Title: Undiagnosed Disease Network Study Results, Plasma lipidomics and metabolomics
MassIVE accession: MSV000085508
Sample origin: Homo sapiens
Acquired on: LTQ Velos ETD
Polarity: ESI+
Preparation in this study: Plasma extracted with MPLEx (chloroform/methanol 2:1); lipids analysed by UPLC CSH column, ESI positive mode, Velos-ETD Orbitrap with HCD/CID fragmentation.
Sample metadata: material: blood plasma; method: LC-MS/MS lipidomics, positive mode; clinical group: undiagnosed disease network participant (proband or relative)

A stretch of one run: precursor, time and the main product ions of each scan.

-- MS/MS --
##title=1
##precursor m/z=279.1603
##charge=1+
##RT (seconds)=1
|peak_mz|Abund|
|---|---|
|149.0233|1000|
|170.9253|81|
|220.9703|95|
|222.1518|48|
|234.9164|60|
|251.9293|56|
|252.9270|186|
|262.1802|303|

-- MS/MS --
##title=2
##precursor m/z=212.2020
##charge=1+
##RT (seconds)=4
|peak_mz|Abund|
|---|---|
|136.9803|107|
|140.0867|288|
|152.1485|375|
|153.0907|1000|
|155.0740|93|
|169.2067|241|
|170.9781|52|
|179.1756|48|
|193.1096|61|
|194.1815|697|
|195.1706|117|

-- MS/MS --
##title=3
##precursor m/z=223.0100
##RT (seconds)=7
|peak_mz|Abund|
|---|---|
|95.1196|230|
|108.0116|111|
|125.0739|173|
|135.1179|145|
|138.1733|86|
|149.0037|161|
|151.1375|109|
|165.0782|1000|
|177.1134|861|
|195.1780|226|
|204.2562|149|
|206.8702|245|
|208.2427|114|

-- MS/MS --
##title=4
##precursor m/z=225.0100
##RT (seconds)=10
|peak_mz|Abund|
|---|---|
|95.1327|54|
|105.1061|47|
|111.1491|65|
|119.1091|54|
|122.8654|233|
|125.1566|108|
|135.0652|43|
|149.1353|86|
|151.1974|214|
|154.0949|42|
|161.1831|64|
|165.1087|70|
|167.0887|320|
|183.1145|171|
|188.2095|42|
|189.1565|55|
|207.2139|1000|
|208.1532|146|

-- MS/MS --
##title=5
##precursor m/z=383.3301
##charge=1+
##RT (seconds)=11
|peak_mz|Abund|
|---|---|
|139.8446|54|
|157.1884|130|
|163.0531|113|
|215.1940|66|
|247.2333|121|
|265.1795|61|
|273.0956|78|
|300.9651|165|
|308.8879|169|
|323.0657|220|
|324.1447|144|
|325.0120|447|
|337.2662|81|
|341.1099|149|
|347.2086|133|
|357.0311|84|
|365.2120|1000|
|366.2578|90|

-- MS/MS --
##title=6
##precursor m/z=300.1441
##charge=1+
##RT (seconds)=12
|peak_mz|Abund|
|---|---|
|119.1265|125|
|128.9910|164|
|200.0271|105|
|212.8605|83|
|214.9730|135|
|218.9935|143|
|226.1105|101|
|228.1133|92|
|240.1765|107|
|242.1291|138|
|256.0686|134|
|257.1187|115|
|258.1543|152|
|273.8613|88|
|277.2630|165|
|282.2393|802|
|283.2379|1000|
|294.0006|83|

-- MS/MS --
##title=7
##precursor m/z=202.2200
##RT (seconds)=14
|peak_mz|Abund|
|---|---|
|100.0076|51|
|102.1220|53|
|142.1569|615|
|143.9398|157|
|184.2379|1000|

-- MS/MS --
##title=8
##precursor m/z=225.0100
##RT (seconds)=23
|peak_mz|Abund|
|---|---|
|58.0355|84|
|93.1176|55|
|126.1090|51|
|163.0610|38|
|166.0402|214|
|167.0274|370|
|169.1140|73|
|179.1042|93|
|181.0368|56|
|181.8575|59|
|207.1113|1000|
|208.1001|166|

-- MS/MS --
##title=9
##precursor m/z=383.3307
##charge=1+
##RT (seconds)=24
|peak_mz|Abund|
|---|---|
|117.1566|87|
|157.0322|242|
|159.1389|84|
|163.0305|181|
|229.0849|114|
|253.1951|113|
|280.9260|76|
|301.0305|141|
|319.1393|99|
|322.8959|101|
|324.8135|500|
|337.7364|78|
|340.7816|158|
|341.8681|74|
|347.2893|86|
|356.9548|142|
|365.2368|1000|
|366.4241|123|

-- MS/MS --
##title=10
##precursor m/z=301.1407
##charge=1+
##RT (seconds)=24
|peak_mz|Abund|
|---|---|
|102.1035|13|
|128.9539|49|
|164.9193|18|
|178.9985|14|
|192.2390|11|
|204.9405|30|
|218.8648|49|
|240.2329|23|
|301.1438|1000|

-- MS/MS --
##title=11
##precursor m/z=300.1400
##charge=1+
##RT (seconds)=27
|peak_mz|Abund|
|---|---|
|97.9952|62|
|145.0389|111|
|173.2013|81|
|200.2079|81|
|204.9740|46|
|225.0097|64|
|227.9407|39|
|240.2496|180|
|241.0761|101|
|242.1350|260|
|251.2706|36|
|256.2251|103|
|257.1414|109|
|259.9637|53|
|265.2270|39|
|277.0981|77|
|282.2689|267|
|283.1639|1000|

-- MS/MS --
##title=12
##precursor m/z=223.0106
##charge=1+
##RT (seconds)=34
|peak_mz|Abund|
|---|---|
|121.0974|76|
|123.0378|79|
|124.1230|61|
|141.1749|120|
|149.1698|60|
|159.1954|48|
|163.0753|115|
|165.1165|424|
|176.0696|87|
|177.0202|53|
|179.1834|75|
|182.0552|121|
|195.1575|100|
|196.2188|58|
|204.1008|43|
|205.1751|1000|
|205.8802|173|
|207.2337|54|

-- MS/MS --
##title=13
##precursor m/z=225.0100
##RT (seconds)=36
|peak_mz|Abund|
|---|---|
|84.1085|104|
|111.0667|49|
|129.0687|129|
|133.1671|85|
|137.0923|104|
|151.1726|114|
|153.1691|63|
|165.0508|175|
|166.1885|154|
|167.0735|252|
|168.0710|135|
|169.1917|91|
|179.2261|102|
|180.9796|44|
|184.0124|47|
|193.1813|58|
|207.1866|1000|
|209.1733|67|

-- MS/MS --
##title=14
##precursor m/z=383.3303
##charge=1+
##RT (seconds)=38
|peak_mz|Abund|
|---|---|
|144.8551|85|
|157.1600|244|
|163.2005|182|
|205.2185|147|
|215.2745|91|
|220.9589|121|
|299.0511|73|
|301.0404|131|
|323.0195|405|
|324.2247|308|
|325.1733|373|
|341.3226|122|
|346.8898|152|
|355.2926|110|
|357.0178|252|
|358.0664|160|
|365.3374|1000|
|366.2500|434|

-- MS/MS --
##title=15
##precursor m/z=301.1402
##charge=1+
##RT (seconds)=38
|peak_mz|Abund|
|---|---|
|128.9532|62|
|181.7936|13|
|194.0199|16|
|204.9402|32|
|218.8650|38|
|240.2317|27|
|285.1238|12|
|301.1436|1000|

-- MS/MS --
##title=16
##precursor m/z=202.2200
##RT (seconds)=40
|peak_mz|Abund|
|---|---|
|160.0693|107|
|176.0185|24|
|178.9760|21|
|184.1617|1000|
|185.2149|192|

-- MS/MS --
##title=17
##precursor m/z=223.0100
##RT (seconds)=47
|peak_mz|Abund|
|---|---|
|55.0261|71|
|97.0307|48|
|121.0023|58|
|125.0315|41|
|135.8597|38|
|147.1698|95|
|149.0948|138|
|163.1808|418|
|165.0114|290|
|166.0929|99|
|167.1464|66|
|177.1119|239|
|179.1216|116|
|182.0077|46|
|187.2150|142|
|205.1575|1000|
|206.1934|51|

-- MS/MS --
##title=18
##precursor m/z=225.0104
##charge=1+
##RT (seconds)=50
|peak_mz|Abund|
|---|---|
|69.0662|54|
|97.0815|82|
|109.0357|88|
|123.1447|87|
|151.1731|76|
|156.1176|37|
|166.0108|73|
|166.9400|272|
|169.0910|77|
|183.0842|90|
|189.2423|135|
|198.1621|163|
|207.1939|1000|
|208.1017|156|

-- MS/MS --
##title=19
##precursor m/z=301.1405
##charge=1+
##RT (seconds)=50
|peak_mz|Abund|
|---|---|
|128.9535|59|
|204.9395|21|
|218.8641|26|
|240.2319|22|
|261.9333|12|
|301.1434|1000|

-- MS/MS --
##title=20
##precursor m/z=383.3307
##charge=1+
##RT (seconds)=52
|peak_mz|Abund|
|---|---|
|79.0134|48|
|95.1261|95|
|149.0368|52|
|157.0213|73|
|177.1881|112|
|195.1360|60|
|210.9917|47|
|247.2618|270|
|270.1353|72|
|271.1912|47|
|299.0544|89|
|323.1611|217|
|324.1011|84|
|325.1257|273|
|326.1062|68|
|348.2838|79|
|356.9667|63|
|365.3251|1000|

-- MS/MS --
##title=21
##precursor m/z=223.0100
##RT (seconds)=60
|peak_mz|Abund|
|---|---|
|85.0833|196|
|95.1200|262|
|99.1046|74|
|124.8530|75|
|136.0235|230|
|139.0630|58|
|149.1115|86|
|153.0019|196|
|163.0757|200|
|165.0641|404|
|166.0900|53|
|177.1202|398|
|179.1785|116|
|195.0488|144|
|205.0900|1000|
|206.1967|55|
|206.9064|202|
|207.8883|116|

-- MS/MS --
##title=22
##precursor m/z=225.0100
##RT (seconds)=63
|peak_mz|Abund|
|---|---|
|105.0226|31|
|121.1257|41|
|133.0361|90|
|139.0754|81|
|140.0909|58|
|151.1694|61|
|166.1118|133|
|167.1833|249|
|178.2134|75|
|180.0388|109|
|189.2236|147|
|207.2161|1000|
|208.2222|91|

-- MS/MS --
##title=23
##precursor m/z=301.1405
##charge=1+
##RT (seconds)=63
|peak_mz|Abund|
|---|---|
|98.8757|12|
|128.9533|41|
|204.9401|34|
|218.8649|21|
|240.0401|12|
|240.2324|32|
|299.3262|11|
|301.1432|1000|

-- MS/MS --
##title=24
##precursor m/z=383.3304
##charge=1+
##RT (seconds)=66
|peak_mz|Abund|
|---|---|
|147.1219|139|
|157.2073|328|
|173.1270|95|
|190.1235|97|
|200.0659|94|
|211.2521|104|
|225.2172|114|
|247.2965|299|
|295.2996|109|
|298.7888|152|
|323.1647|148|
|325.0643|95|
|333.2421|99|
|346.9708|98|
|348.1935|95|
|357.8201|117|
|365.2274|1000|
|366.2140|124|

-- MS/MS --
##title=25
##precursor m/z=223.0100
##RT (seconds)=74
|peak_mz|Abund|
|---|---|
|100.0766|57|
|125.0905|92|
|136.0187|128|
|147.1848|64|
|148.9278|79|
|150.1249|144|
|152.9797|42|
|162.1567|67|
|163.9818|257|
|165.0727|702|
|179.1088|315|
|180.0564|50|
|187.1812|724|
|205.1925|1000|
|207.9242|62|
|212.0966|142|

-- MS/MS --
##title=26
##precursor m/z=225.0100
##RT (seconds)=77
|peak_mz|Abund|
|---|---|
|105.1137|83|
|113.0473|29|
|126.1629|81|
|137.1382|123|
|143.1847|47|
|165.1870|74|
|167.1039|140|
|178.9924|218|
|189.1122|49|
|197.1874|84|
|207.2241|1000|

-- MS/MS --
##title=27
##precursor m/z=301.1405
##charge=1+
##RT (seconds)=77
|peak_mz|Abund|
|---|---|
|111.9932|11|
|128.9536|47|
|156.8224|10|
|204.9396|16|
|207.9048|10|
|212.9228|12|
|218.8652|16|
|240.2323|24|
|285.3253|10|
|301.1429|1000|

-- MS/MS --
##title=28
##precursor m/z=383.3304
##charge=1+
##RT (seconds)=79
|peak_mz|Abund|
|---|---|
|157.0836|130|
|163.1976|108|
|217.1619|97|
|229.1949|77|
|243.1351|75|
|247.1797|282|
|253.2576|154|
|257.2534|95|
|271.2744|76|
|307.2192|94|
|309.0531|115|
|322.9798|152|
|323.7834|89|
|324.8643|113|
|339.2096|91|
|355.2922|90|
|365.3109|1000|
|366.1793|214|

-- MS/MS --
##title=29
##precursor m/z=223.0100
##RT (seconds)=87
|peak_mz|Abund|
|---|---|
|108.0326|112|
|109.0679|60|
|111.0938|112|
|125.1086|57|
|134.1694|34|
|137.0870|94|
|139.0106|96|
|165.0654|357|
|177.1477|38|
|179.1016|151|
|187.1503|175|
|192.1854|90|
|195.1650|68|
|196.8692|46|
|204.2014|154|
|205.1762|1000|
|205.8676|136|
|209.1851|89|

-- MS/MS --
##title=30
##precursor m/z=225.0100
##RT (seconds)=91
|peak_mz|Abund|
|---|---|
|86.0464|42|
|123.0164|59|
|138.0204|51|
|145.1194|41|
|151.0974|47|
|154.1699|126|
|165.0542|213|
|167.0163|211|
|169.1581|94|
|179.1450|101|
|181.1822|101|
|196.0438|48|
|197.1829|52|
|198.1346|75|
|207.2029|1000|
|208.2666|35|

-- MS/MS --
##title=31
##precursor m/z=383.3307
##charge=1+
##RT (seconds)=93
|peak_mz|Abund|
|---|---|
|120.9913|97|
|163.1944|104|
|183.2178|132|
|197.1768|145|
|211.0206|105|
|247.2213|198|
|285.2049|145|
|301.1548|101|
|309.3501|138|
|319.8959|100|
|322.9573|201|
|325.0008|562|
|338.9330|271|
|342.8758|87|
|348.3123|128|
|357.0302|149|
|365.1460|1000|
|366.1846|210|

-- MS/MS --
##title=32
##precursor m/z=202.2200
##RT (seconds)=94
|peak_mz|Abund|
|---|---|
|126.0898|25|
|144.0282|26|
|161.0274|106|
|162.0210|40|
|184.1800|1000|

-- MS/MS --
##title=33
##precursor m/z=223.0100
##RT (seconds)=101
|peak_mz|Abund|
|---|---|
|63.0864|88|
|95.1117|105|
|121.1601|95|
|122.1426|61|
|149.8907|57|
|152.1313|76|
|162.0775|33|
|164.0946|35|
|165.0508|244|
|177.1025|84|
|179.1791|111|
|180.1073|38|
|182.0196|42|
|195.2451|102|
|204.1971|52|
|205.2431|1000|
|207.0760|149|
|208.0232|64|

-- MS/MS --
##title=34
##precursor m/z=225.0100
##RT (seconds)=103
|peak_mz|Abund|
|---|---|
|95.0885|90|
|109.1476|278|
|127.1141|280|
|133.0113|98|
|135.1676|107|
|137.1561|150|
|141.1151|114|
|153.1434|94|
|154.2004|96|
|166.0035|390|
|167.0709|477|
|169.0147|91|
|182.0987|108|
|183.1409|201|
|206.1657|127|
|207.2225|1000|
|208.0971|155|
|209.0642|100|

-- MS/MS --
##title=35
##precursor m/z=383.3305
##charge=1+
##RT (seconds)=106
|peak_mz|Abund|
|---|---|
|131.1075|109|
|149.1927|122|
|171.1084|90|
|211.1573|87|
|299.0616|121|
|300.9704|112|
|301.9553|67|
|319.1700|100|
|322.9673|589|
|324.1736|96|
|325.0672|336|
|339.1003|88|
|341.2651|101|
|346.8199|84|
|353.8473|82|
|356.9957|75|
|365.3215|1000|
|366.3605|210|

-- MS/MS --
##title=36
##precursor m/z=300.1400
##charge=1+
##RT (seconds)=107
|peak_mz|Abund|
|---|---|
|88.0314|24|
|115.0334|31|
|146.1386|54|
|223.0566|64|
|227.9901|21|
|240.0441|85|
|241.1068|89|
|242.0297|67|
|254.1914|27|
|255.1224|63|
|256.1520|41|
|257.3075|39|
|258.2643|111|
|258.9575|50|
|265.1635|141|
|282.3034|351|
|283.1899|1000|

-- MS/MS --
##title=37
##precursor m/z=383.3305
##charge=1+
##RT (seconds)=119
|peak_mz|Abund|
|---|---|
|105.0888|85|
|117.1116|120|
|157.1287|109|
|177.1098|82|
|199.1977|112|
|253.2428|120|
|266.9452|97|
|298.3502|149|
|301.1096|246|
|306.2612|74|
|323.0553|431|
|324.0368|207|
|325.0526|183|
|340.1927|120|
|342.0594|84|
|342.9590|83|
|365.2468|1000|
|366.3691|334|

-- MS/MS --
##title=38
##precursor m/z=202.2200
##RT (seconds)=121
|peak_mz|Abund|
|---|---|
|119.8483|58|
|142.1025|1000|
|142.9848|37|
|156.0432|81|
|161.0481|178|
|164.1899|135|
|185.0751|35|

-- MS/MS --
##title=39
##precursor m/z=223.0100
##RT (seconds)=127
|peak_mz|Abund|
|---|---|
|67.9701|63|
|123.1139|44|
|147.1554|150|
|149.1363|89|
|153.0956|202|
|156.1672|56|
|163.0720|165|
|164.8799|449|
|169.1907|51|
|177.1428|362|
|180.2250|50|
|182.1221|70|
|187.1864|83|
|191.1983|59|
|195.1446|90|
|196.1136|45|
|205.1222|1000|
|206.1886|147|

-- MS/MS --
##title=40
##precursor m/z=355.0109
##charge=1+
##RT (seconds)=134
|peak_mz|Abund|
|---|---|
|177.2097|215|
|179.1936|133|
|217.1031|97|
|229.1876|384|
|234.9401|126|
|267.1352|121|
|293.0988|137|
|294.9460|322|
|296.9057|349|
|309.0891|433|
|311.1590|208|
|313.0327|92|
|319.0093|380|
|323.1783|791|
|325.0843|138|
|337.2851|1000|
|338.2226|96|
|347.1407|107|

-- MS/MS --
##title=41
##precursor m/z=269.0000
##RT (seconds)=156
|peak_mz|Abund|
|---|---|
|104.9922|1000|
|182.0578|43|
|186.9955|323|
|210.0528|105|

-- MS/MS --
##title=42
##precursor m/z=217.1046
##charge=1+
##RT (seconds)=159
|peak_mz|Abund|
|---|---|
|83.0671|73|
|129.0697|36|
|135.0522|50|
|144.0930|51|
|155.0770|612|
|157.0681|52|
|158.0562|629|
|158.9732|51|
|161.0778|252|
|173.1600|302|
|176.1751|257|
|199.2514|1000|
|200.1897|30|

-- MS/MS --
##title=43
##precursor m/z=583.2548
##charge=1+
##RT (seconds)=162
|peak_mz|Abund|
|---|---|
|295.0782|54|
|296.1839|71|
|297.1131|1000|
|298.1349|52|
|299.1714|95|
|419.0755|26|
|501.0110|33|
|523.3038|22|
|539.3651|70|
|555.3908|20|
|565.2535|59|
|566.2615|135|

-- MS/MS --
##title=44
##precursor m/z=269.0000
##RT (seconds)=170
|peak_mz|Abund|
|---|---|
|93.9406|25|
|104.9921|518|
|109.1009|44|
|113.0341|23|
|121.1013|32|
|128.9534|1000|
|159.0752|24|
|172.9417|22|
|186.9130|82|
|186.9949|68|
|207.8672|31|
|209.2010|33|
|251.1291|36|
|251.1998|35|

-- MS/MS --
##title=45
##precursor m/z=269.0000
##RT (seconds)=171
|peak_mz|Abund|
|---|---|
|101.1076|56|
|129.0536|54|
|137.0832|87|
|151.0552|89|
|185.2166|57|
|187.0854|357|
|197.1846|48|
|198.8390|34|
|205.1834|38|
|209.2444|33|
|215.2570|47|
|229.1766|35|
|233.2124|247|
|237.2794|65|
|241.2795|57|
|250.1916|37|
|251.2327|1000|
|252.2293|118|

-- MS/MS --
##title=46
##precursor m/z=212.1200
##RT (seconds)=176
|peak_mz|Abund|
|---|---|
|82.0721|86|
|140.1482|492|
|152.1199|387|
|154.1720|1000|
|180.0378|81|
|184.1867|272|
|193.2337|193|
|195.0977|679|

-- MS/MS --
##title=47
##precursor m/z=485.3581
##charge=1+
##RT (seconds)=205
|peak_mz|Abund|
|---|---|
|102.1021|25|
|128.1272|32|
|184.1443|1000|
|185.1415|53|
|302.2051|146|
|385.3240|145|
|425.3469|33|
|427.2309|24|
|441.0916|27|
|449.5104|20|
|467.0646|22|
|468.2802|47|

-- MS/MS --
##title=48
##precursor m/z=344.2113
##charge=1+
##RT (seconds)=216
|peak_mz|Abund|
|---|---|
|128.9533|20|
|236.8962|10|
|262.8977|8|
|318.8993|24|
|344.2118|1000|

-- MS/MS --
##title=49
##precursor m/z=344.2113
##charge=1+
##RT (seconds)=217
|peak_mz|Abund|
|---|---|
|85.0760|81|
|122.1413|64|
|128.9167|62|
|217.1144|72|
|241.0818|152|
|243.1309|139|
|244.2786|69|
|245.9600|71|
|262.2742|100|
|284.1055|317|
|285.0788|179|
|295.2456|134|
|300.3548|66|
|302.2027|98|
|323.7647|79|
|326.2958|239|
|327.2248|1000|
|342.1875|84|

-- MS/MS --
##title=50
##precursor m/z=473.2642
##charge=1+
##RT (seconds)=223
|peak_mz|Abund|
|---|---|
|219.2376|93|
|259.1494|117|
|338.8386|96|
|343.0531|125|
|371.2024|167|
|383.0676|115|
|391.1855|156|
|411.0504|98|
|413.1705|367|
|414.2061|151|
|415.0669|335|
|417.0928|1000|
|429.1467|280|
|430.0305|97|
|437.2833|252|
|452.4282|195|
|455.1635|937|
|456.0953|240|

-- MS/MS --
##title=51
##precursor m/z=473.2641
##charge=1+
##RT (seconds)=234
|peak_mz|Abund|
|---|---|
|163.1106|160|
|169.1806|249|
|199.1376|355|
|235.0082|115|
|355.3933|91|
|357.2207|250|
|361.1661|86|
|386.0362|98|
|413.2614|267|
|414.4834|126|
|415.2409|669|
|417.2561|919|
|429.2159|197|
|437.4007|1000|
|438.3152|101|
|447.0276|184|
|455.4520|888|
|456.3400|102|

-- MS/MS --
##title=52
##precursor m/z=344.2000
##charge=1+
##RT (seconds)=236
|peak_mz|Abund|
|---|---|
|102.0912|84|
|128.9536|292|
|174.1405|55|
|176.0812|57|
|183.1749|168|
|225.9078|58|
|236.8970|136|
|276.8917|91|
|282.1820|54|
|284.1931|124|
|285.2062|1000|
|318.9000|174|

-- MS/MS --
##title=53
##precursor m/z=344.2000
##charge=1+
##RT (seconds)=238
|peak_mz|Abund|
|---|---|
|85.1027|160|
|181.1743|21|
|183.2200|90|
|213.1142|27|
|214.2018|43|
|241.1825|61|
|244.2023|32|
|283.2263|30|
|284.2741|115|
|285.2949|1000|
|286.2247|25|
|287.1376|41|
|297.2001|20|
|302.8929|26|
|305.0306|25|
|308.3190|48|
|326.1044|60|
|327.2152|395|

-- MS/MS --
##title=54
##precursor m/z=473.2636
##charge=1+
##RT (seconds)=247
|peak_mz|Abund|
|---|---|
|357.3481|151|
|361.3723|35|
|371.3348|83|
|373.1744|37|
|391.1291|70|
|397.2532|65|
|413.1565|113|
|415.1025|226|
|416.1617|49|
|417.2506|1000|
|429.0132|108|
|430.0912|46|
|437.3087|158|
|445.4945|44|
|452.1199|50|
|455.3624|240|
|456.1687|49|
|465.0063|50|

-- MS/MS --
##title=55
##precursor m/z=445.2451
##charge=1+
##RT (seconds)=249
|peak_mz|Abund|
|---|---|
|271.2488|70|
|289.0937|56|
|317.2613|55|
|341.1540|44|
|360.1705|39|
|362.9727|48|
|381.3544|33|
|385.1277|199|
|385.9275|50|
|387.0746|230|
|401.0938|36|
|402.9547|43|
|404.7280|59|
|409.3705|94|
|415.2449|33|
|427.2832|368|
|429.0231|1000|
|436.8448|111|

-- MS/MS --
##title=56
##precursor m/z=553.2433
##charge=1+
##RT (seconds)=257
|peak_mz|Abund|
|---|---|
|363.7402|26|
|364.9406|25|
|460.7111|27|
|465.1420|43|
|467.9967|32|
|468.8586|35|
|471.2582|49|
|493.0105|119|
|494.5775|219|
|495.2423|1000|
|509.0422|63|
|509.8000|35|
|521.5078|25|
|523.2540|27|
|535.3574|290|
|541.2845|47|
|543.8964|27|
|553.2474|136|

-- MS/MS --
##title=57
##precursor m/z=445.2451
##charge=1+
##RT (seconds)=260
|peak_mz|Abund|
|---|---|
|271.2498|67|
|343.0933|59|
|347.2646|45|
|358.9583|45|
|360.0463|50|
|361.0290|91|
|362.9502|69|
|364.0914|93|
|385.1326|123|
|386.3597|104|
|387.2168|305|
|399.4474|124|
|409.3732|244|
|426.8484|138|
|427.4754|555|
|428.4985|111|
|429.1633|1000|
|436.9334|118|

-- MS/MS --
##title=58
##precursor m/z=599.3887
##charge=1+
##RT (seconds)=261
|peak_mz|Abund|
|---|---|
|159.1268|95|
|166.1731|55|
|184.1512|648|
|202.1575|47|
|216.1134|779|
|298.2159|997|
|302.2859|375|
|367.3426|47|
|385.2498|326|
|416.3186|126|
|459.3466|126|
|467.3861|386|
|499.2751|1000|
|500.3121|68|
|539.2377|65|
|540.1812|46|
|541.2678|106|
|581.3818|134|

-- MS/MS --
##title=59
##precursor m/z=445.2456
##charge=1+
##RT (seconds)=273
|peak_mz|Abund|
|---|---|
|283.2126|33|
|311.3333|43|
|341.0829|46|
|342.9502|34|
|349.2336|36|
|359.7646|33|
|360.8789|38|
|363.1602|72|
|382.8012|33|
|385.1718|124|
|386.8482|165|
|399.3628|48|
|402.1257|34|
|409.3660|260|
|426.4812|65|
|427.2908|526|
|428.9009|1000|
|436.8002|57|

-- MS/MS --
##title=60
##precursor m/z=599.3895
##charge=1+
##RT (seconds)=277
|peak_mz|Abund|
|---|---|
|216.1998|211|
|217.0146|110|
|298.1432|651|
|373.2833|114|
|385.2913|145|
|448.2475|113|
|453.4926|132|
|467.3883|194|
|515.2415|231|
|517.1252|318|
|539.1477|411|
|539.9517|151|
|541.1866|1000|
|550.1999|149|
|555.2124|325|
|581.2682|715|
|582.1967|429|
|591.0013|207|

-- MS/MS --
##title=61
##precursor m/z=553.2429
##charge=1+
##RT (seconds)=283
|peak_mz|Abund|
|---|---|
|382.3224|72|
|401.1115|62|
|439.1473|127|
|458.3070|166|
|468.1213|84|
|469.0316|94|
|470.8567|76|
|480.9324|89|
|493.3044|580|
|494.2745|177|
|495.0597|1000|
|508.9318|291|
|513.1968|63|
|517.3939|111|
|535.0303|948|
|536.1584|238|
|541.4511|106|
|545.3613|121|

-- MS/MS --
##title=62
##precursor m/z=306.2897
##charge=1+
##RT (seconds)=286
|peak_mz|Abund|
|---|---|
|83.1102|84|
|121.0370|69|
|135.1253|75|
|221.1667|433|
|243.9530|53|
|246.1079|54|
|247.2387|164|
|248.8495|100|
|250.2231|143|
|260.3136|281|
|261.3034|88|
|261.9160|116|
|264.8808|52|
|265.9448|149|
|270.0071|108|
|272.1502|141|
|282.7028|83|
|288.2103|1000|

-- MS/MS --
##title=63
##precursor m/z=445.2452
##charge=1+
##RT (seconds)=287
|peak_mz|Abund|
|---|---|
|275.1296|57|
|329.3115|62|
|333.3433|53|
|343.2242|47|
|359.9648|39|
|360.9516|74|
|363.1525|56|
|383.1391|41|
|385.3994|175|
|387.0935|112|
|391.3406|49|
|399.3737|94|
|403.1306|45|
|409.4003|169|
|417.3555|35|
|427.2980|781|
|429.0656|1000|
|436.7199|128|

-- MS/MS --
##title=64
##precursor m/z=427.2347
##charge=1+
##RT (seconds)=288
|peak_mz|Abund|
|---|---|
|111.0866|124|
|129.0172|187|
|263.2662|44|
|269.1463|1000|
|277.1537|66|
|287.2368|161|
|315.2690|43|
|343.2100|101|
|344.8954|52|
|367.0625|76|
|368.3719|124|
|369.2235|156|
|384.2666|44|
|384.9398|73|
|387.2240|62|
|409.3677|591|
|410.3112|191|
|419.2741|46|

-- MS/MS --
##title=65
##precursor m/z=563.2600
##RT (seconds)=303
|peak_mz|Abund|
|---|---|
|267.1051|95|
|393.3565|106|
|451.1329|159|
|477.5657|116|
|481.0770|255|
|502.5536|272|
|503.3239|159|
|505.1460|1000|
|506.3265|156|
|507.2317|949|
|519.0231|401|
|523.1766|119|
|526.8884|159|
|527.7308|202|
|535.3904|96|
|544.4983|524|
|545.3411|519|
|546.1023|112|

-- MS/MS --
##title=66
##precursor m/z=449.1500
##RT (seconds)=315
|peak_mz|Abund|
|---|---|
|141.0884|35|
|142.0868|25|
|260.9717|25|
|291.2777|54|
|337.2064|24|
|385.0909|40|
|389.2167|190|
|391.0879|80|
|393.0875|901|
|395.4460|25|
|403.4713|87|
|405.3180|70|
|407.2737|26|
|412.4737|70|
|413.3494|334|
|430.3962|214|
|431.4588|1000|
|440.8121|38|

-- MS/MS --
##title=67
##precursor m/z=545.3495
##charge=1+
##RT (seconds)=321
|peak_mz|Abund|
|---|---|
|323.2121|157|
|345.2519|173|
|437.0068|250|
|437.8761|134|
|457.0597|192|
|460.1571|163|
|484.1834|324|
|485.1100|379|
|486.2321|231|
|487.1638|785|
|501.0056|287|
|504.9151|250|
|518.4489|147|
|526.7906|451|
|527.4535|1000|
|528.2198|198|
|534.0366|229|
|537.4395|145|

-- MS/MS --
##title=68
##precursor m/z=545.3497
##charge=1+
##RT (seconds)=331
|peak_mz|Abund|
|---|---|
|184.2007|105|
|345.1805|77|
|409.1758|91|
|443.1679|68|
|459.5377|152|
|460.4908|108|
|463.3872|84|
|471.3938|65|
|473.3503|82|
|485.2636|278|
|487.0294|376|
|491.7007|132|
|499.3153|64|
|501.3074|166|
|509.4393|140|
|523.6229|93|
|527.2269|1000|
|528.0886|65|

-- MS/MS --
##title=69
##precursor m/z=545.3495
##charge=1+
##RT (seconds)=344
|peak_mz|Abund|
|---|---|
|184.1393|202|
|185.1020|183|
|186.1043|96|
|262.2684|90|
|279.7879|64|
|345.1656|191|
|347.0125|114|
|427.1646|95|
|444.0995|83|
|459.9608|156|
|485.1873|302|
|486.2250|232|
|487.2664|476|
|501.1938|196|
|509.4716|82|
|526.4658|230|
|527.3711|1000|
|545.3441|660|

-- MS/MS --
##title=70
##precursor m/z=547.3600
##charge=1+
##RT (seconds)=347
|peak_mz|Abund|
|---|---|
|323.2511|61|
|341.3986|61|
|433.4055|65|
|462.7464|78|
|475.3932|229|
|487.1988|241|
|489.3232|366|
|501.9967|97|
|503.3325|127|
|505.1137|97|
|506.9093|58|
|515.7158|65|
|516.9464|60|
|528.6210|152|
|529.4282|542|
|530.3275|1000|
|538.3326|524|
|539.0352|280|

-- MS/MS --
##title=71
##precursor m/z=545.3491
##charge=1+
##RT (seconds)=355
|peak_mz|Abund|
|---|---|
|184.0863|219|
|185.0829|132|
|186.0895|75|
|187.0714|62|
|345.1509|64|
|375.2717|48|
|377.3863|57|
|463.0721|67|
|469.5075|53|
|483.3144|73|
|485.2121|110|
|487.2387|197|
|501.0301|99|
|508.2039|52|
|509.4538|76|
|526.3309|785|
|527.3308|1000|
|528.2612|70|

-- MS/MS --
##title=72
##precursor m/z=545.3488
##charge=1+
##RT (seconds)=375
|peak_mz|Abund|
|---|---|
|184.1143|974|
|185.0085|172|
|202.1469|106|
|264.1894|75|
|415.1619|61|
|434.2961|78|
|449.1162|105|
|484.2451|88|
|485.1373|149|
|486.3126|72|
|487.2302|355|
|491.3372|146|
|501.2663|87|
|503.2973|63|
|509.5632|62|
|517.3447|106|
|526.3817|386|
|527.3628|1000|

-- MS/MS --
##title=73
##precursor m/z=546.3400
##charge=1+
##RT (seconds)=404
|peak_mz|Abund|
|---|---|
|104.1068|379|
|105.1101|117|
|125.0002|21|
|184.0733|1000|
|185.0770|357|
|186.0779|261|
|528.3359|82|
|546.3451|176|

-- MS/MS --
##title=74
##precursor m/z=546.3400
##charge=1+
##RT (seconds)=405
|peak_mz|Abund|
|---|---|
|184.0656|361|
|185.0663|111|
|186.0952|33|
|526.5112|34|
|527.3964|1000|
|528.3567|635|
